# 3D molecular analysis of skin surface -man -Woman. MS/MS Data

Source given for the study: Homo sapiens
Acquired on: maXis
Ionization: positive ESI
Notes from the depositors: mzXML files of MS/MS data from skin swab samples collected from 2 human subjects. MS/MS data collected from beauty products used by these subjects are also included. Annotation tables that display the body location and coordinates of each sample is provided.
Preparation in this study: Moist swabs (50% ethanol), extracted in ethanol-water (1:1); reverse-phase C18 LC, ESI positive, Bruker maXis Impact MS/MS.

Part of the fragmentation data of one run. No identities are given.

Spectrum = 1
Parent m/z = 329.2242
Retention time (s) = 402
#m/z	Abundance
327.203	64
311.192	100
287.199	53
282.151	53
269.194	47
269.152	49
219.067	55
177.009	56
175.156	67
158.961	46
END

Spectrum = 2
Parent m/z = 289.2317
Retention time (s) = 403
#m/z	Abundance
287.198	68
273.156	42
271.203	100
231.175	39
229.154	74
205.195	38
147.118	46
140.087	39
137.133	41
121.105	39
END

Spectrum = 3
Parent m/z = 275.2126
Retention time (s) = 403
#m/z	Abundance
273.139	81
273.097	53
261.137	100
257.244	74
205.806	19
168.939	60
159.963	95
END

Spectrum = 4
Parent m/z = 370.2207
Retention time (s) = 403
#m/z	Abundance
368.263	39
329.210	100
311.206	46
311.182	50
243.053	44
239.071	53
236.937	55
169.190	41
159.968	37
149.027	53
END

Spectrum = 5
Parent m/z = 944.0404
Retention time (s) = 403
#m/z	Abundance
831.143	72
744.992	61
651.686	70
633.898	64
278.898	70
269.985	66
267.057	70
265.966	67
260.009	75
245.008	100
END

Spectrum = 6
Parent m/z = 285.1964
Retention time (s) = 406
#m/z	Abundance
268.236	63
249.225	56
244.184	58
243.170	100
215.051	61
178.171	75
141.090	31
129.090	63
96.092	68
86.074	25
END

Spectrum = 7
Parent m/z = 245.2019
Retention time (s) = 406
#m/z	Abundance
243.174	48
227.181	100
171.115	36
162.120	32
159.125	32
153.051	34
146.103	39
145.102	87
130.078	54
105.067	78
END

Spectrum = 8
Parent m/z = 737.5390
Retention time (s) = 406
#m/z	Abundance
720.291	78
630.163	90
610.922	80
498.905	80
471.052	100
452.323	78
394.871	74
335.190	74
311.301	88
214.179	90
END

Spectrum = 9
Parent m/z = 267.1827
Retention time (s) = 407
#m/z	Abundance
247.153	100
233.189	96
219.206	80
213.078	88
209.126	80
202.008	82
155.040	82
149.132	89
132.987	82
109.060	82
END

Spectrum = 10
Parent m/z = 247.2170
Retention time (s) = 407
#m/z	Abundance
245.188	100
245.127	17
245.095	32
227.176	28
201.166	34
186.150	18
159.114	24
145.095	33
106.072	16
105.068	20
END

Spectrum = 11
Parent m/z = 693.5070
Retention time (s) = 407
#m/z	Abundance
691.461	78
666.513	78
609.714	73
497.702	82
481.890	80
481.387	88
339.126	96
311.294	90
257.131	100
158.020	90
END

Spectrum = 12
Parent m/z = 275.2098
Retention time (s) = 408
#m/z	Abundance
273.052	53
257.248	100
254.055	72
233.149	74
217.105	79
215.043	64
203.093	96
193.970	74
157.050	62
121.099	96
END
